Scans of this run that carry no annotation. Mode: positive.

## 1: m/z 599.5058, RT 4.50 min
219.1782:31 311.1786:27 352.0856:29 379.0543:29 423.3286:25 455.1962:50 456.0700:30 481.9706:41 483.2354:29 502.0949:27 505.9926:26 516.1461:29 536.1074:32 537.1505:37 539.1547:27 544.2434:28 554.2665:37 555.0928:39 555.4010:31 556.2092:27 559.5057:25 562.0924:24 562.9916:49 563.9341:39 564.9750:57 565.3954:34 566.1173:49 578.6520:28 579.4067:38 579.8723:27 580.3495:35 581.1685:100 582.0864:51 583.0937:43 585.8118:48 588.4553:30

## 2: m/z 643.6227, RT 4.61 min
211.1785:29 371.1005:35 372.0323:27 447.1816:95 462.5544:26 464.0610:26 474.1784:33 484.2023:24 509.1048:30 549.0520:31 549.9884:34 555.0989:30 565.9363:28 580.4599:31 581.0544:70 582.0481:31 584.0768:28 588.8945:29 596.0706:27 596.4197:35 599.0956:33 599.3068:24 600.0261:25 603.4561:30 606.0573:37 606.4608:25 606.9071:31 607.9923:28 609.0830:25 610.3370:32 624.0396:98 625.0176:100 625.2054:59 626.1346:61 627.0861:67 638.5219:34

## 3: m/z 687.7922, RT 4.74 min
357.0919:42 360.1155:35 383.0219:42 466.0927:47 507.9592:36 522.2408:41 522.5878:34 527.1815:41 543.2427:52 546.2158:52 563.2407:42 564.5530:32 570.9916:36 575.1813:38 590.0531:33 592.9540:60 596.9849:70 598.5844:39 637.5533:42 638.6744:46 643.1524:44 645.2699:45 646.0607:50 648.4594:39 650.8752:36 654.1070:49 659.3038:41 660.2097:40 660.5233:80 664.7420:52 665.0868:35 668.3392:100 670.0093:38 671.2349:65 672.3658:37 678.6420:54

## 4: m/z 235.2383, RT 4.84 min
105.0812:1 119.0732:2 133.1405:3 135.9073:2 145.1521:1 149.1527:4 157.1949:2 159.0882:4 161.0748:4 163.1353:2 173.0815:3 175.0665:5 176.1159:1 177.1103:9 182.9593:3 187.0861:3 189.0760:11 191.0247:100 191.9635:2 193.0766:4 197.2419:1 199.1463:3 207.1434:1 215.1025:7 215.9591:1 217.0223:18 219.0216:1 225.2093:2

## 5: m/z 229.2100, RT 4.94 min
126.8657:28 151.0843:20 155.0843:29 183.0082:100 184.8354:17 185.1660:15 186.0930:6 186.9599:42 187.9069:67 191.0877:38 199.0841:16 204.9231:5 208.7675:4 209.0537:34 210.0607:21 211.0391:30 218.0216:46 219.0533:14

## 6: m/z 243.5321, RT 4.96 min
115.9593:13 129.0528:14 135.0424:26 141.0829:12 142.1150:13 167.0580:13 172.0741:100 173.0063:19 175.1470:20 186.1974:31 190.0839:16 198.1777:12 199.0761:21 199.9733:84 201.0606:36 201.9536:11 216.1343:25 224.1258:35 225.9818:37

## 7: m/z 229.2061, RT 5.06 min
109.1464:23 135.1628:21 153.0153:44 166.9034:23 169.0355:45 172.0145:39 182.9602:45 185.0616:23 191.0707:30 199.0221:33 209.0868:100 209.9102:29 211.1394:46 227.0369:37

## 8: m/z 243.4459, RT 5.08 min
113.0843:15 135.0405:27 145.9610:15 168.0537:100 186.1024:36 197.1572:16 198.0043:12 200.0145:12 205.9594:14 207.9633:25 212.8343:16 215.0306:22 224.1950:19 225.0417:21 228.2289:19

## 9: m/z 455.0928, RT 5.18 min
245.0454:2 270.0849:2 277.0913:5 293.1497:5 295.1616:5 309.0549:3 310.1221:2 311.1232:19 312.1869:2 321.1330:2 341.1928:2 349.9911:2 390.1174:3 391.1827:3 393.0978:2 395.9170:2 403.1255:2 408.0045:2 409.1280:3 409.4084:2 411.1773:2 412.0296:2 416.9679:2 418.1039:2 418.9616:2 420.0082:3 427.1071:2 435.2297:9 436.1372:5 437.1820:100 438.1989:25 439.2753:5 440.7390:2 441.4300:2 444.1568:2 447.1707:14

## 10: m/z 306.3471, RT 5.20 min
122.0842:5 145.1132:4 209.0841:5 219.1467:5 229.1363:4 237.0188:4 240.9442:6 243.0062:20 249.1521:6 261.0235:34 262.1569:8 263.0469:4 264.1329:5 269.0168:7 274.9526:100 275.8818:6 277.0085:18 281.8800:5 286.1595:84 286.9643:23 287.1469:15 288.1098:21 289.3532:10 296.0896:4

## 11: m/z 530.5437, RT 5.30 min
229.1326:100 230.1463:23 245.1982:7 302.1259:30 303.1328:10 347.1588:5 371.1934:11 376.1888:62 384.1804:6 385.2017:7 387.2895:6 398.2028:5 399.1671:13 415.2013:5 441.0867:7 471.0811:5 484.1580:8 485.1546:6 491.1982:6 492.9573:6 493.1815:10 493.9904:10 494.7256:7 495.9329:6 498.0674:5 499.0563:7 502.0543:5 510.8018:5 511.0592:22 512.1069:22 512.3697:8 512.9603:12 513.1361:8 514.1449:17 520.1511:9 521.2092:9

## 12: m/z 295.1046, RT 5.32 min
133.1083:4 149.0816:6 163.0798:4 177.1960:5 182.9445:7 185.1156:5 190.1158:7 192.1779:4 194.0022:8 218.1159:5 231.2313:8 235.0905:77 236.1327:9 237.1402:100 237.8685:6 241.0806:8 249.1232:37 250.1311:8 258.0533:5 258.2868:6 259.1724:7 265.0712:16 267.1772:4 270.1528:6 275.1296:42 276.1493:27 276.7091:4 277.1254:34

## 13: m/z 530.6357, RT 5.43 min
229.1396:52 302.0855:27 303.0584:14 367.1161:17 369.1341:15 376.1469:37 385.1125:47 387.1366:31 402.9941:14 419.1599:14 428.1213:18 441.2602:16 444.1300:16 453.1785:24 464.3686:14 466.1894:15 468.1025:17 482.9812:15 484.1426:14 492.9503:35 493.2198:14 494.2137:25 495.0637:33 496.1085:20 498.8284:17 500.0852:23 506.4457:16 511.1240:100 512.1306:82 513.1115:79 514.0950:51 519.5126:19 520.1118:21 520.7797:18 521.6077:19 523.6362:47

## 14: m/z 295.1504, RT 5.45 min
125.1155:11 130.8652:11 143.1104:12 145.1773:16 181.8981:12 183.0109:23 209.0146:14 220.1785:12 223.0457:12 232.8044:8 233.0448:17 235.1327:60 235.9515:16 237.0110:19 237.2363:9 246.0545:12 249.0945:51 251.0733:19 255.0218:12 259.1263:9 264.9628:9 265.1723:22 275.0370:100 275.2235:26 276.2192:45 277.1192:50 278.1895:9 293.1811:12

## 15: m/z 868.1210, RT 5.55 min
378.3117:6 379.2623:2 380.2945:1 396.3035:3 397.3238:2 412.4653:2 414.3431:15 415.3764:5 442.2680:2 576.3324:11 577.3114:4 604.3260:8 605.3542:2 618.3785:4 634.3086:6 635.4492:2 703.3576:2 704.3986:20 705.3961:9 706.4280:2 720.4755:7 721.4581:3 722.4158:100 722.7785:1 723.3776:45 724.3975:8 832.0978:2 847.3901:2 848.4357:15 849.4381:9 850.4432:10 851.3705:2 851.5959:2 856.2407:1 865.4771:2 866.4263:11

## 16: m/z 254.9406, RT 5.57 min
105.1084:1 107.1281:1 119.1039:2 121.1186:1 125.1575:1 127.0788:4 133.1505:2 139.1075:6 143.0480:2 145.1139:4 149.1542:1 151.1189:15 153.1558:1 155.0889:3 159.1265:2 169.1390:7 175.1487:3 181.0961:1 189.1627:3 193.1420:5 201.0756:2 207.1527:3 211.1270:6 219.1645:5 225.1615:17 235.1343:3 237.1469:100

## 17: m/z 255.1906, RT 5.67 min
105.1052:1 109.1446:2 119.1084:1 121.1360:1 127.1348:3 133.1411:1 139.1426:7 143.1161:3 145.1431:4 151.1239:13 153.1577:1 155.1191:2 159.0794:2 169.1223:5 175.1619:2 181.0950:1 189.1448:4 191.2209:1 193.1533:5 201.1251:2 207.1188:2 211.1669:8 219.1275:5 225.1646:19 235.0826:1 237.1519:100

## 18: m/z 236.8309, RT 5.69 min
105.0550:9 113.0802:6 119.0738:11 121.0871:19 123.9907:4 127.0801:8 131.1718:4 133.0928:11 137.0844:5 145.0341:24 149.1047:21 151.0859:100 153.0444:4 155.1251:10 157.1355:5 159.1315:5 161.1979:11 165.1320:12 173.0360:5 175.0064:10 177.1556:18 189.0412:16 190.7852:5 191.0831:6 193.2116:5 201.1009:28 205.0841:8 206.9584:5 207.1688:12 217.1348:22 218.1234:9 218.9426:18 219.1900:7

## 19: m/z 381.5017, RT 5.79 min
133.0219:1 195.0840:2 225.0531:2 251.0845:1 281.1780:1 282.1780:2 283.0413:1 288.9286:3 293.8969:2 295.0836:2 319.0858:1 319.9537:2 328.7733:1 332.9910:2 333.7406:2 335.1342:2 336.0396:2 336.9223:1 337.1256:2 345.0526:1 345.2365:3 351.2071:12 352.2308:2 356.9603:1 360.0106:4 361.0973:1 362.2546:4 363.2305:100 364.2229:20 364.8222:1 365.2002:3 365.6786:1 371.9906:1

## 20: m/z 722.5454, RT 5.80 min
366.3431:2 376.2093:1 380.3542:8 381.3947:3 398.3121:42 399.3221:13 400.3321:1 421.2726:1 471.1157:1 512.4045:1 542.3559:1 558.3493:5 559.3196:4 560.3688:100 561.3485:37 562.2802:7 563.2946:1 565.3659:2 574.1931:2 576.3073:8 577.3205:1 580.1481:1 648.7495:1 665.8375:2 675.0068:1 684.4067:1 690.4273:1 702.3860:18 703.0161:2 703.3714:10 704.4045:33 705.3495:8 706.3995:4 708.5783:3 712.5881:1 720.3797:4

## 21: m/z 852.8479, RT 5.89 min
380.2459:2 398.3098:13 399.2984:9 426.2012:2 543.4282:1 560.2428:3 561.2421:1 561.5660:2 588.3414:5 589.4109:2 602.2430:1 604.2722:1 618.3326:3 688.3684:6 689.4738:5 690.4876:1 704.3231:3 706.4011:100 707.4139:40 708.4294:11 778.7098:1 823.4285:2 832.4375:6 833.4041:4 834.5231:1 850.5278:17

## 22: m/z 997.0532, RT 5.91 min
380.3492:3 398.2823:4 426.3545:2 427.3362:1 688.4635:1 689.4077:2 706.4343:25 707.4572:13 708.4709:3 734.4344:34 735.4437:14 736.4062:1 748.4760:7 749.5391:4 750.5246:1 760.4067:2 764.4443:21 764.7466:1 765.4258:9 766.4801:3 790.4878:1 834.5131:61 835.5391:24 836.4847:5 850.5125:15 851.5268:7 852.5127:100 852.7997:4 853.5010:57 854.4509:16 978.5497:40 979.5205:25 980.4946:8

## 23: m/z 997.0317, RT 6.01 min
396.2932:2 398.3257:5 399.2856:2 426.3909:2 688.4222:4 704.4569:2 706.4072:19 706.5733:4 707.3795:9 707.6322:2 708.4807:2 734.4153:27 735.4365:10 736.4741:3 748.5276:6 749.4092:3 760.4785:3 764.4220:45 765.3887:15 765.5871:4 766.3844:3 832.5143:4 834.5085:68 835.4982:26 836.4714:6 850.4883:20 851.4772:9 852.5099:100 853.4928:54 854.5143:13 976.5528:3 977.5563:3 978.5650:38 979.5144:25 980.4987:4 994.5549:2

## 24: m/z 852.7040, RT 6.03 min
380.4113:5 381.3075:1 398.3682:9 399.4268:1 560.3479:6 561.4397:5 588.3207:14 589.2964:7 590.3339:2 602.3751:5 603.4500:2 618.3763:11 619.4147:9 688.3708:29 688.6141:3 689.4332:19 690.3022:3 690.5602:1 704.4611:5 705.4186:2 706.4179:100 706.8625:1 707.3920:53 708.4529:6 832.4722:28 833.4156:14 834.4330:6 835.4136:2 840.6476:1 850.4529:27

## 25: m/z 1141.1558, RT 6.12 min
398.3091:2 706.7199:2 716.3978:2 746.4648:3 764.4162:1 816.4917:2 817.5035:2 832.5378:2 834.4544:4 835.5685:3 836.4827:1 850.4751:7 851.5242:5 852.4783:7 853.5526:4 878.4547:11 878.6450:2 879.4478:8 880.5405:3 892.5695:4 908.5549:13 909.4981:8 910.5447:2 976.5151:1 978.5548:32 979.5258:13 980.5317:4 994.5980:6 995.5994:4 996.5618:100 997.4998:50 998.5552:20 1104.5389:1 1122.5852:26 1123.5743:18 1124.5203:5

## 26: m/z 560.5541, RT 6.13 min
253.0956:2 345.0563:3 365.1155:2 366.2601:4 367.2668:6 380.3197:13 383.0358:3 398.3089:100 399.2831:32 400.4303:5 408.7271:4 413.0157:2 415.0572:2 416.2896:3 417.2453:3 441.0843:3 468.2092:2 488.2576:2 488.7101:3 499.0710:2 505.5844:3 510.1641:3 515.5623:2 523.0562:3 529.4529:2 529.9634:3 539.1156:2 541.0591:8 541.2271:3 541.6787:3 541.9976:4 542.2870:4 542.7035:2 543.2267:5 551.6877:5 552.1443:3

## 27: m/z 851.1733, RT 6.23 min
380.4041:3 381.2769:2 398.3322:11 399.3615:3 426.3056:2 559.4302:1 560.4203:12 561.4218:4 562.3402:1 586.3213:1 588.3421:7 589.3508:4 590.2829:1 602.3399:2 603.3953:2 618.3864:13 619.3870:4 686.4315:1 688.4220:23 689.4677:8 690.4841:2 704.4248:5 705.4652:2 706.4324:100 707.3977:36 708.4152:5 763.1053:1 776.4413:1 816.6793:1 830.3983:2 832.4653:16 833.4494:9 833.5844:1 834.5496:2 848.4253:3

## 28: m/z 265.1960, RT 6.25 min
137.0506:23 138.8969:11 143.1005:11 149.1222:19 155.0682:100 159.0889:17 165.1113:10 167.1381:12 174.9528:17 177.0342:10 191.1261:45 193.0029:96 193.2286:18 199.1270:13 205.0713:19 208.0597:26 219.0234:32 229.1877:14 245.2155:37 247.1632:53 248.1497:19 250.0399:10 255.1402:12

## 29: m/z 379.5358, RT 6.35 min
111.0531:30 114.1156:24 117.0531:21 125.0600:20 149.0528:33 153.0203:4 203.2093:27 262.2090:39 262.9928:22 273.1783:13 277.1468:34 279.0522:19 285.0222:37 289.1466:14 293.1467:8 295.9915:21 297.0215:19 303.2719:19 304.0220:50 325.1155:31 334.9505:10 335.1948:100 335.6844:5 336.1466:12 337.9892:4 341.9584:6 349.1465:63 350.2409:14 356.1281:21 358.3323:33 358.8857:13 360.7227:33 361.1083:66 362.2404:50 363.2426:11 367.1496:33

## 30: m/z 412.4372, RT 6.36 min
126.1637:25 145.0910:12 161.0444:19 173.0956:10 207.1122:22 211.0703:15 225.1346:11 231.0492:11 234.1545:28 249.0725:10 251.1644:11 252.0913:14 267.2064:46 268.1283:14 281.9101:16 283.1870:13 302.1155:17 324.0232:11 329.1071:10 341.1757:25 368.2043:19 375.1250:13 379.0737:11 382.2672:53 383.2740:11 389.0458:14 393.1539:51 394.1421:23 394.3300:24 395.1167:59 395.3354:22 396.1197:23 396.3268:27 397.2593:100 398.3513:16 410.2416:60

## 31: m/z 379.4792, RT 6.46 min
159.1063:3 183.9810:3 189.2074:2 195.0356:3 233.2096:2 237.2381:2 254.9917:2 268.9592:2 273.0779:3 277.2002:2 279.1287:3 283.0193:5 283.9382:3 318.9887:3 321.1384:3 331.7413:3 333.0881:3 334.1168:3 335.1712:3 337.1177:2 342.1562:2 348.8674:3 349.1843:13 349.9714:2 351.0576:2 351.3248:2 356.0843:2 359.1949:6 360.1374:3 361.2051:100 362.1522:20 362.3391:3 368.1474:3 368.9207:2 369.2144:2 369.6827:2

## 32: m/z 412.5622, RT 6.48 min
115.0508:6 145.1310:10 184.0392:6 209.0245:12 225.0555:6 241.1771:7 267.1774:9 269.0511:6 282.0613:8 283.1734:20 324.0894:6 326.0587:10 327.1081:6 341.1608:6 351.2181:8 353.0667:6 365.0240:7 367.0662:23 367.9979:6 368.1814:13 369.2786:7 375.0811:9 377.2336:9 381.1102:6 382.1770:11 383.0576:11 392.1371:36 393.1512:100 394.1071:26 395.2082:44 396.2866:18 397.2226:36 398.3128:13 401.4041:8 402.1493:9 410.2195:39

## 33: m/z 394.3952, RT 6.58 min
126.0854:11 128.0780:25 143.0930:28 145.0582:23 150.0853:14 155.0747:13 156.1018:27 161.2006:13 167.1817:12 169.0706:20 173.0117:70 173.1685:12 179.0937:15 183.0816:12 185.0217:11 193.0588:10 197.1765:15 207.0784:33 209.1554:21 213.1427:13 221.0983:17 225.1327:15 237.0837:12 255.0156:10 265.2047:16 267.0854:100 277.0532:10 293.2715:14 299.1684:12 301.0734:17 329.1108:13 376.1910:21 377.0287:20 378.2052:41 379.2659:79 392.2646:57

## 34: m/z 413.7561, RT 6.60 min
171.1319:14 173.0885:17 186.9311:15 200.9717:17 209.1117:21 267.0747:22 269.0266:18 282.0227:18 297.0306:37 316.1501:17 337.1933:14 338.0386:13 340.2738:15 346.1318:17 349.1847:16 351.1292:17 352.2246:14 353.1548:12 355.2141:15 358.2230:19 358.8290:18 361.4019:14 368.3162:13 372.0217:15 374.7016:27 377.1267:24 388.6796:23 394.2296:73 395.1084:71 395.2979:27 396.3014:86 397.2154:100 398.3204:20 403.9844:16 404.1261:14 405.0330:21

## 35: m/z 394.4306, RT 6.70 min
150.0569:82 152.0874:35 157.1182:32 162.1299:34 164.1598:65 165.1529:23 166.1715:100 177.1099:19 187.1255:19 203.1313:19 215.0821:22 221.1110:20 232.0829:20 237.0487:51 238.1013:20 251.1568:41 255.0988:43 268.1324:29 277.1425:29 298.0518:27 335.0597:32 345.1918:34 349.2279:23 350.3255:59 351.2544:20 352.1536:21 363.1256:39 364.2108:39 367.0431:19 375.2141:31 377.2089:30 378.2291:50 379.3294:84 380.2720:20 381.2415:29 392.3086:31

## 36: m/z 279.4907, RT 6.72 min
107.1438:19 113.1237:12 121.1543:10 125.0597:26 135.1007:9 137.1553:11 141.0219:7 145.0807:8 149.0771:5 153.0912:13 155.0421:48 163.1677:12 167.0301:10 169.0458:24 177.1445:24 179.1056:8 181.0186:9 189.1464:9 191.1554:12 193.0802:6 195.1360:12 201.1034:8 203.0340:11 205.0429:51 206.0445:7 207.0926:100 208.1081:11 215.0905:10 219.0218:16 220.0684:7 223.1013:16 237.1479:15 243.0484:25 244.0478:6 261.1189:53 262.0132:10

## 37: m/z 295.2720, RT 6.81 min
107.1228:4 109.1455:13 123.1357:2 125.1471:2 133.1285:4 135.1035:5 137.0693:10 139.0824:2 147.1004:7 155.0763:11 157.1563:2 159.1984:2 161.0354:5 165.0388:3 167.0753:3 169.0712:2 171.1225:2 175.0490:13 176.1955:2 177.0212:2 189.1248:13 190.0919:3 193.0453:20 199.1340:3 203.0986:8 207.0710:7 208.0682:33 209.0878:4 217.1022:9 221.0898:3 227.1197:2 245.1253:3 263.1662:2 277.1578:100 278.0943:7 278.3138:2

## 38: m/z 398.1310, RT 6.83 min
119.0643:12 126.0833:16 129.1150:25 133.1094:29 135.1523:14 142.0721:11 143.0535:11 144.0540:20 145.1928:22 155.0219:16 156.1165:11 157.1031:30 171.0406:7 173.0619:20 183.1757:10 185.1817:9 197.0412:20 209.1188:10 210.9954:8 225.1176:12 232.1467:9 235.1152:9 253.1439:38 327.2596:84 328.2268:28 352.0932:8 377.9644:9 378.8077:8 379.2317:14 380.0545:7 380.3785:13 381.1976:21 382.3615:52 383.2198:23 390.1160:15 396.2927:100

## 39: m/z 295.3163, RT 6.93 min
107.0847:7 123.0476:5 125.0978:24 126.1623:2 133.0681:3 135.1499:6 137.0811:25 139.0900:3 147.1459:7 151.1222:9 153.0617:20 154.0535:2 155.0474:69 156.0569:4 157.0163:3 159.1456:3 161.0732:8 165.0623:11 167.0305:6 171.1148:7 175.0460:12 179.0897:3 189.1360:9 193.0530:100 194.0415:6 203.1442:4 207.1037:15 208.0490:10 217.1458:9 221.1927:8 245.0797:3 259.2285:3 263.1022:31 264.0988:4 275.2053:4 277.1174:29

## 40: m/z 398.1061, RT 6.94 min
121.0835:2 126.0237:3 151.1186:2 157.1184:3 161.0843:2 171.0422:2 187.1340:2 198.1635:11 199.1128:2 223.0818:2 225.0601:2 235.9459:2 253.1749:2 270.1880:3 277.2596:2 282.1588:3 283.0536:2 299.1413:2 325.1871:3 327.2447:2 332.1779:2 335.1875:10 336.1564:2 337.2803:2 351.1954:3 352.0593:2 353.2464:7 371.2643:2 378.1498:2 379.1274:6 380.1359:6 380.3477:3 381.2655:24 382.3203:4 391.9283:2 396.3074:100

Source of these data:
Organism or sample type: Fungi
Instrument: amaZon X
Preparation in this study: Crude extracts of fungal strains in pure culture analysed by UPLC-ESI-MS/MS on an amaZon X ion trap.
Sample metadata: material: crude extract of pure fungal culture; method: UPLC-ESI-MS/MS, amaZon X; setting: root endosphere isolate
Data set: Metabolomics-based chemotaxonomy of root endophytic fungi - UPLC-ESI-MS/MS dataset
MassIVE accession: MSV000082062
